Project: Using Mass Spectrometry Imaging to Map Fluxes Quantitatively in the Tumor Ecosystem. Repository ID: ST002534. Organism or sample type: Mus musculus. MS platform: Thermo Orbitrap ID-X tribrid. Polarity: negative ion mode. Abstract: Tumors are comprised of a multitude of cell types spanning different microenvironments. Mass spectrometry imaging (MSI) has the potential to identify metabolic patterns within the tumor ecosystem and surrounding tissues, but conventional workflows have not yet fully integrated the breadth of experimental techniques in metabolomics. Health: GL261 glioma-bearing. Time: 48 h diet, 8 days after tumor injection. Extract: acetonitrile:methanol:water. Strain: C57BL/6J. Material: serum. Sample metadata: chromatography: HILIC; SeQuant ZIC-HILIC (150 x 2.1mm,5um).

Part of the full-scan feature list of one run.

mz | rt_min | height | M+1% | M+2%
328.136 | 6.44 | 1.4e4 | - | -
334.156 | 6.44 | 1.3e4 | 34 | -
247.094 | 6.44 | 1.1e4 | - | -
247.096 | 6.44 | 8.9e3 | - | -
249.100 | 6.44 | 8.6e3 | - | -
327.132 | 6.44 | 7.8e3 | - | -
326.129 | 6.44 | 7.8e3 | - | -
248.097 | 6.44 | 6.8e3 | - | -
250.104 | 6.44 | 4.6e3 | - | -
248.099 | 6.44 | 4.5e3 | - | -
152.046 | 6.44 | 2.7e3 | - | -
319.028 | 6.48 | 4.6e4 | - | -
96.978 | 6.48 | 2.4e4 | - | -
321.034 | 6.48 | 2.2e4 | - | -
320.031 | 6.48 | 1.7e4 | - | -
145.067 | 6.48 | 1.4e4 | - | -
322.038 | 6.48 | 1.3e4 | - | -
323.041 | 6.48 | 5.5e3 | - | -
356.150 | 6.48 | 3.4e3 | - | -
170.054 | 6.48 | 3.2e3 | - | -
324.044 | 6.48 | 3.0e3 | - | -
129.058 | 6.51 | 6.9e4 | - | -
128.036 | 6.51 | 4.9e4 | - | -
316.124 | 6.51 | 2.6e4 | - | -
315.120 | 6.51 | 2.5e4 | - | -
313.114 | 6.51 | 1.7e4 | - | -
314.117 | 6.51 | 1.7e4 | - | -
317.127 | 6.51 | 1.5e4 | - | -
318.130 | 6.51 | 1.4e4 | - | -
113.036 | 6.51 | 1.1e4 | - | -
319.134 | 6.51 | 7.9e3 | - | -
294.141 | 6.51 | 6.7e3 | - | -
293.138 | 6.51 | 6.7e3 | - | -
169.051 | 6.51 | 5.5e3 | - | -
320.137 | 6.51 | 3.8e3 | - | -
169.052 | 6.51 | 3.5e3 | - | -
296.148 | 6.51 | 3.3e3 | - | -
133.034 | 6.55 | 1.2e5 | - | -
128.055 | 6.55 | 5.7e4 | - | -
135.041 | 6.55 | 4.2e4 | - | -
174.041 | 6.55 | 1.2e4 | - | -
175.044 | 6.55 | 7.4e3 | - | -
174.043 | 6.55 | 6.9e3 | - | -
177.051 | 6.55 | 6.9e3 | - | -
159.032 | 6.55 | 5.1e3 | - | -
176.049 | 6.55 | 4.8e3 | - | -
292.135 | 6.55 | 4.7e3 | - | -
295.145 | 6.55 | 4.7e3 | - | -
710.819 | 6.55 | 4.4e3 | 50 | -
146.061 | 6.55 | 4.0e3 | - | -
178.056 | 6.55 | 3.8e3 | - | -
712.323 | 6.55 | 2.7e3 | 79 | -
134.056 | 6.58 | 1.4e4 | - | -
224.026 | 6.58 | 1.1e4 | - | -
317.130 | 6.58 | 1.0e4 | - | -
176.048 | 6.58 | 9.7e3 | - | -
299.100 | 6.58 | 8.3e3 | - | -
178.054 | 6.58 | 6.4e3 | - | -
142.051 | 6.58 | 6.1e3 | - | -
167.046 | 6.58 | 5.8e3 | - | -
255.226 | 6.58 | 5.7e3 | - | -
177.053 | 6.58 | 5.4e3 | - | -
154.949 | 6.58 | 4.8e3 | - | -
175.046 | 6.58 | 4.8e3 | - | -
205.833 | 6.58 | 2.7e3 | - | -
113.036 | 6.62 | 5.8e4 | 5 | -
135.041 | 6.62 | 5.6e4 | - | -
156.946 | 6.62 | 2.6e4 | - | -
131.049 | 6.62 | 1.8e4 | - | -
299.098 | 6.62 | 1.4e4 | - | -
301.104 | 6.62 | 1.0e4 | - | -
167.044 | 6.62 | 9.8e3 | - | -
300.101 | 6.62 | 7.7e3 | - | -
114.020 | 6.62 | 7.6e3 | - | -
302.108 | 6.62 | 7.5e3 | - | -
91.024 | 6.62 | 7.3e3 | - | -
131.050 | 6.62 | 6.5e3 | - | -
168.047 | 6.62 | 4.7e3 | - | -
303.112 | 6.62 | 4.3e3 | - | -
396.866 | 6.62 | 3.3e3 | - | -
304.115 | 6.62 | 2.9e3 | - | -
125.900 | 6.66 | 3.8e4 | - | -
305.012 | 6.66 | 3.6e4 | - | -
224.024 | 6.66 | 3.5e4 | - | -
341.110 | 6.66 | 8.1e3 | - | -
474.844 | 6.66 | 5.7e3 | 32 | -
153.028 | 6.66 | 5.5e3 | - | -
283.105 | 6.66 | 4.0e3 | - | -
294.891 | 6.66 | 3.7e3 | - | -
283.108 | 6.66 | 3.5e3 | - | -
305.996 | 6.66 | 3.5e3 | - | -
135.975 | 6.66 | 3.5e3 | - | -
284.109 | 6.66 | 2.8e3 | - | -
285.112 | 6.66 | 2.7e3 | - | -
95.980 | 6.69 | 6.7e4 | - | -
96.978 | 6.69 | 3.7e4 | - | -
235.954 | 6.69 | 1.7e4 | - | -
173.958 | 6.69 | 1.4e4 | - | -
336.899 | 6.69 | 7.9e3 | 28 | -
124.008 | 6.69 | 6.2e3 | - | -
77.970 | 6.69 | 5.9e3 | - | -
193.028 | 6.69 | 5.1e3 | - | -
414.877 | 6.69 | 4.2e3 | - | -
294.182 | 6.69 | 3.3e3 | - | -
313.932 | 6.69 | 3.2e3 | - | -
276.932 | 6.69 | 2.9e3 | - | -
194.907 | 6.73 | 1.4e5 | 2 | -
174.017 | 6.73 | 8.3e4 | - | -
117.020 | 6.73 | 5.9e4 | 17 | 28
232.925 | 6.73 | 3.2e4 | - | -
326.962 | 6.73 | 1.6e4 | - | -
155.947 | 6.73 | 1.3e4 | - | -
172.010 | 6.73 | 1.3e4 | - | -
235.956 | 6.73 | 1.1e4 | - | -
292.892 | 6.73 | 1.1e4 | - | -
248.984 | 6.73 | 1.0e4 | - | -
329.972 | 6.73 | 8.8e3 | - | -
212.963 | 6.73 | 8.8e3 | - | -
79.958 | 6.73 | 7.1e3 | - | -
251.994 | 6.73 | 6.1e3 | - | -
310.903 | 6.73 | 6.0e3 | - | -
212.965 | 6.73 | 5.9e3 | - | -
215.973 | 6.73 | 5.8e3 | - | -
328.028 | 6.73 | 5.8e3 | - | -
208.935 | 6.73 | 5.3e3 | - | -
120.029 | 6.73 | 5.3e3 | - | -
115.051 | 6.73 | 4.7e3 | - | -
272.886 | 6.73 | 4.4e3 | - | -
233.925 | 6.73 | 3.6e3 | - | -
325.187 | 6.73 | 3.3e3 | - | -
236.929 | 6.73 | 3.3e3 | - | -
236.932 | 6.73 | 3.3e3 | - | -
370.869 | 6.73 | 2.9e3 | - | -
193.030 | 6.73 | 2.8e3 | - | -
137.968 | 6.73 | 2.7e3 | - | -
74.025 | 6.76 | 6.0e4 | - | -
232.927 | 6.76 | 9.8e3 | - | -
182.997 | 6.76 | 6.8e3 | - | -
208.937 | 6.76 | 6.2e3 | - | -
272.883 | 6.76 | 5.9e3 | - | -
290.119 | 6.76 | 5.8e3 | - | -
299.983 | 6.76 | 5.4e3 | - | -
166.029 | 6.76 | 5.1e3 | - | -
290.122 | 6.76 | 5.0e3 | - | -
312.901 | 6.76 | 3.6e3 | - | -
210.932 | 6.76 | 2.9e3 | - | -
115.051 | 6.76 | 2.8e3 | - | -
220.149 | 6.76 | 2.7e3 | - | -
279.004 | 6.80 | 2.5e4 | 16 | 22
104.038 | 6.80 | 1.7e4 | - | -
200.973 | 6.80 | 1.3e4 | - | -
104.038 | 6.80 | 1.2e4 | - | -
281.011 | 6.80 | 9.8e3 | - | -
232.063 | 6.80 | 8.6e3 | - | -
355.979 | 6.80 | 7.5e3 | - | -
76.032 | 6.80 | 6.6e3 | - | -
896.907 | 6.80 | 6.4e3 | 99 | -
199.976 | 6.80 | 6.3e3 | - | -
195.906 | 6.80 | 5.9e3 | - | -
234.070 | 6.80 | 5.6e3 | - | -
299.986 | 6.80 | 4.7e3 | - | -
221.951 | 6.80 | 4.6e3 | - | -
205.074 | 6.80 | 4.2e3 | - | -
199.058 | 6.80 | 4.1e3 | - | -
285.987 | 6.80 | 3.1e3 | - | -
144.028 | 6.80 | 3.0e3 | - | -
107.046 | 6.84 | 1.4e5 | - | -
74.025 | 6.84 | 9.3e4 | - | -
277.116 | 6.84 | 6.4e4 | - | -
274.105 | 6.84 | 3.4e4 | - | -
275.109 | 6.84 | 3.3e4 | - | -
231.060 | 6.84 | 1.6e4 | - | -
231.062 | 6.84 | 1.5e4 | - | -
199.056 | 6.84 | 8.8e3 | - | -
166.015 | 6.84 | 7.7e3 | - | -
233.067 | 6.84 | 4.5e3 | - | -
166.016 | 6.84 | 4.4e3 | - | -
234.072 | 6.84 | 4.2e3 | - | -
899.416 | 6.84 | 4.1e3 | 95 | -
281.087 | 6.84 | 2.7e3 | - | -
150.041 | 6.87 | 1.2e5 | 18 | 9
276.112 | 6.87 | 6.0e4 | - | -
230.998 | 6.87 | 4.7e4 | 6 | -
278.119 | 6.87 | 3.8e4 | - | -
214.049 | 6.87 | 3.6e4 | 11 | 10
279.122 | 6.87 | 2.6e4 | 21 | 24
229.012 | 6.87 | 1.8e4 | - | -
129.020 | 6.87 | 1.2e4 | - | -
280.125 | 6.87 | 1.1e4 | - | -
229.014 | 6.87 | 9.2e3 | - | -
217.059 | 6.87 | 9.2e3 | - | -
172.003 | 6.87 | 7.2e3 | - | -
258.992 | 6.87 | 6.2e3 | - | -
217.061 | 6.87 | 5.4e3 | - | -
182.999 | 6.87 | 5.2e3 | - | -
298.094 | 6.87 | 4.9e3 | - | -
104.039 | 6.87 | 4.8e3 | - | -
215.052 | 6.87 | 4.7e3 | - | -
131.026 | 6.87 | 3.9e3 | - | -
162.985 | 6.87 | 3.2e3 | - | -
170.997 | 6.87 | 2.9e3 | - | -
80.975 | 6.87 | 2.8e3 | - | -
249.978 | 6.87 | 2.7e3 | - | -
96.970 | 6.91 | 2.7e4 | - | -
214.051 | 6.91 | 1.2e4 | - | -
172.001 | 6.91 | 1.1e4 | - | -
174.091 | 6.91 | 7.1e3 | - | -
258.994 | 6.91 | 6.3e3 | - | -
304.135 | 6.91 | 4.9e3 | - | -
168.991 | 6.91 | 4.9e3 | - | -
130.023 | 6.91 | 4.7e3 | - | -
258.038 | 6.91 | 4.0e3 | - | -
88.041 | 6.91 | 3.8e3 | - | -
213.188 | 6.91 | 3.4e3 | - | -
306.142 | 6.91 | 3.0e3 | - | -
305.138 | 6.91 | 3.0e3 | - | -
150.032 | 6.95 | 6.8e4 | - | -
156.947 | 6.95 | 2.5e4 | - | -
318.980 | 6.95 | 6.7e3 | - | -
225.099 | 6.95 | 5.7e3 | - | -
146.022 | 6.95 | 5.1e3 | - | -
225.102 | 6.95 | 4.5e3 | - | -
303.131 | 6.95 | 3.3e3 | - | -
226.103 | 6.95 | 2.9e3 | - | -
165.020 | 6.95 | 2.8e3 | - | -
102.028 | 6.98 | 1.2e5 | - | -
103.032 | 6.98 | 9.8e4 | - | -
348.054 | 6.98 | 8.0e3 | - | -
145.018 | 6.98 | 7.8e3 | - | -
350.189 | 7.02 | 2.4e4 | - | -
134.093 | 7.02 | 2.3e4 | 12 | -
351.192 | 7.02 | 1.6e4 | - | -
372.170 | 7.02 | 1.4e4 | - | -
349.185 | 7.02 | 1.1e4 | - | -
178.102 | 7.02 | 1.1e4 | - | -
352.195 | 7.02 | 9.7e3 | - | -
373.174 | 7.02 | 8.9e3 | - | -
178.104 | 7.02 | 8.4e3 | - | -
371.167 | 7.02 | 7.1e3 | - | -
353.198 | 7.02 | 6.9e3 | - | -
374.177 | 7.02 | 6.5e3 | - | -
349.057 | 7.02 | 6.3e3 | - | -
129.057 | 7.02 | 6.3e3 | - | -
135.096 | 7.02 | 5.4e3 | - | -
375.180 | 7.02 | 4.6e3 | - | -
179.107 | 7.02 | 4.2e3 | - | -
354.202 | 7.02 | 4.1e3 | - | -
236.091 | 7.02 | 4.1e3 | - | -
85.030 | 7.02 | 3.7e3 | - | -
198.077 | 7.02 | 3.0e3 | - | -
376.184 | 7.02 | 2.8e3 | - | -
196.070 | 7.05 | 1.0e4 | - | -
197.074 | 7.05 | 8.7e3 | - | -
233.078 | 7.05 | 8.6e3 | - | -
235.085 | 7.05 | 7.8e3 | - | -
196.072 | 7.05 | 7.6e3 | - | -
236.088 | 7.05 | 6.7e3 | - | -
233.080 | 7.05 | 6.3e3 | - | -
234.081 | 7.05 | 6.1e3 | - | -
179.105 | 7.05 | 5.7e3 | - | -
235.087 | 7.05 | 4.3e3 | - | -
87.009 | 7.05 | 4.1e3 | - | -
437.099 | 7.05 | 3.9e3 | - | -
150.033 | 7.05 | 3.0e3 | - | -
370.037 | 7.05 | 2.9e3 | - | -
156.947 | 7.09 | 3.9e4 | - | -
260.999 | 7.09 | 3.3e4 | 7 | 8
240.020 | 7.09 | 1.6e4 | 27 | 23
279.236 | 7.09 | 7.6e3 | - | -
197.076 | 7.09 | 5.7e3 | - | -
408.925 | 7.09 | 4.1e3 | - | -
120.012 | 7.09 | 3.4e3 | - | -
411.433 | 7.09 | 3.3e3 | 70 | -
225.161 | 7.09 | 2.7e3 | - | -
818.857 | 7.13 | 1.1e5 | 87 | -
96.978 | 7.13 | 2.3e4 | - | -
545.569 | 7.13 | 1.5e4 | 90 | -
224.983 | 7.13 | 7.4e3 | - | -
829.848 | 7.13 | 6.1e3 | 78 | -
101.025 | 7.13 | 5.5e3 | - | -
135.973 | 7.13 | 5.3e3 | - | -
409.175 | 7.13 | 4.8e3 | - | -
410.179 | 7.13 | 3.4e3 | - | -
410.680 | 7.13 | 3.2e3 | - | -
411.684 | 7.13 | 3.2e3 | - | -
434.966 | 7.13 | 2.9e3 | - | -
410.931 | 7.13 | 2.7e3 | - | -
116.929 | 7.16 | 1.2e5 | 2 | -
194.907 | 7.16 | 8.1e4 | - | -
133.015 | 7.16 | 5.7e4 | - | -
770.841 | 7.16 | 6.5e3 | 121 | -
255.226 | 7.16 | 4.9e3 | - | -
131.085 | 7.16 | 4.8e3 | - | -
353.150 | 7.16 | 4.5e3 | - | -
155.949 | 7.16 | 3.6e3 | - | -
262.096 | 7.16 | 3.5e3 | - | -
260.089 | 7.16 | 3.4e3 | - | -
261.092 | 7.16 | 2.9e3 | - | -
125.900 | 7.20 | 2.2e4 | - | -
284.270 | 7.20 | 1.4e4 | - | -
768.332 | 7.20 | 9.7e3 | 91 | -
122.907 | 7.20 | 7.4e3 | - | -
105.970 | 7.20 | 5.7e3 | - | -
234.932 | 7.20 | 5.2e3 | - | -
176.929 | 7.20 | 5.2e3 | - | -
93.010 | 7.20 | 4.2e3 | - | -
128.036 | 7.20 | 4.2e3 | - | -
841.341 | 7.20 | 2.8e3 | - | -
140.012 | 7.24 | 7.7e3 | - | -
176.046 | 7.24 | 6.8e3 | - | -
336.070 | 7.24 | 2.7e3 | - | -
71.014 | 7.27 | 3.7e3 | - | -
140.917 | 7.27 | 3.5e3 | - | -
365.052 | 7.27 | 3.4e3 | - | -
333.060 | 7.27 | 3.1e3 | - | -
236.988 | 7.27 | 2.9e3 | - | -
117.011 | 7.31 | 4.2e4 | - | -
118.014 | 7.31 | 1.3e4 | - | -
119.017 | 7.31 | 4.5e3 | - | -
116.007 | 7.35 | 6.7e4 | - | -
154.996 | 7.35 | 3.1e3 | - | -
156.947 | 7.38 | 5.0e4 | - | -
117.011 | 7.38 | 2.1e4 | - | -
213.035 | 7.38 | 3.1e3 | - | -
174.957 | 7.42 | 1.2e5 | - | -
185.078 | 7.42 | 9.1e3 | - | -
122.908 | 7.42 | 5.4e3 | - | -
207.015 | 7.42 | 5.0e3 | - | -
207.017 | 7.42 | 4.7e3 | - | -
254.913 | 7.42 | 4.0e3 | - | -
139.043 | 7.42 | 3.0e3 | - | -
179.057 | 7.46 | 6.1e4 | - | -
125.900 | 7.46 | 2.1e4 | - | -
174.947 | 7.46 | 2.0e4 | - | -
185.076 | 7.46 | 1.6e4 | - | -
234.914 | 7.46 | 9.1e3 | - | -
135.030 | 7.46 | 7.9e3 | - | -
276.895 | 7.46 | 4.8e3 | - | -
105.971 | 7.46 | 4.0e3 | - | -
182.066 | 7.46 | 3.8e3 | - | -
352.894 | 7.46 | 3.0e3 | - | -
154.066 | 7.46 | 3.0e3 | - | -
156.936 | 7.46 | 2.7e3 | - | -
205.162 | 7.46 | 2.7e3 | - | -
91.031 | 7.50 | 6.3e4 | - | -
234.916 | 7.50 | 6.2e3 | - | -
255.226 | 7.50 | 6.2e3 | - | -
194.946 | 7.50 | 3.8e3 | - | -
294.918 | 7.50 | 3.5e3 | - | -
274.906 | 7.50 | 3.4e3 | - | -
189.052 | 7.50 | 3.1e3 | - | -
158.946 | 7.50 | 3.1e3 | - | -
276.898 | 7.50 | 2.8e3 | - | -
254.916 | 7.50 | 2.7e3 | - | -
116.929 | 7.53 | 1.5e5 | - | -
125.900 | 7.53 | 1.2e4 | - | -
105.970 | 7.53 | 7.6e3 | - | -
314.890 | 7.53 | 4.6e3 | - | -
316.898 | 7.53 | 3.5e3 | - | -
162.986 | 7.53 | 2.8e3 | - | -
312.891 | 7.53 | 2.8e3 | - | -
194.907 | 7.57 | 1.0e5 | 3 | -
252.924 | 7.57 | 8.2e3 | - | -
173.957 | 7.57 | 7.7e3 | - | -
76.971 | 7.57 | 6.1e3 | - | -
155.947 | 7.57 | 5.5e3 | - | -
294.916 | 7.57 | 5.3e3 | - | -
118.951 | 7.57 | 4.9e3 | - | -
158.944 | 7.57 | 4.9e3 | - | -
256.896 | 7.57 | 4.7e3 | - | -
216.928 | 7.57 | 4.4e3 | - | -
117.929 | 7.57 | 4.2e3 | - | -
346.987 | 7.57 | 3.3e3 | - | -
285.134 | 7.57 | 3.0e3 | - | -
480.350 | 7.57 | 2.8e3 | - | -
334.874 | 7.57 | 2.8e3 | - | -
105.960 | 7.57 | 2.8e3 | - | -
236.108 | 7.57 | 2.7e3 | - | -
235.954 | 7.61 | 8.8e3 | - | -
99.926 | 7.61 | 6.7e3 | - | -
252.927 | 7.61 | 6.4e3 | - | -
80.965 | 7.61 | 5.3e3 | - | -
255.242 | 7.61 | 5.3e3 | - | -
196.929 | 7.61 | 4.6e3 | - | -
336.872 | 7.61 | 4.5e3 | - | -
93.046 | 7.61 | 3.9e3 | - | -
224.916 | 7.61 | 3.0e3 | - | -
236.921 | 7.61 | 2.7e3 | - | -
234.924 | 7.64 | 2.4e4 | - | -
96.977 | 7.64 | 1.6e4 | - | -
279.235 | 7.64 | 6.5e3 | 31 | -
195.906 | 7.64 | 5.9e3 | - | -
115.041 | 7.64 | 4.0e3 | - | -
143.109 | 7.64 | 3.8e3 | - | -
274.021 | 7.64 | 3.6e3 | - | -
185.118 | 7.64 | 3.0e3 | - | -
272.934 | 7.64 | 2.7e3 | - | -
274.141 | 7.68 | 6.3e3 | - | -
275.144 | 7.68 | 3.4e3 | - | -
252.934 | 7.68 | 2.9e3 | - | -
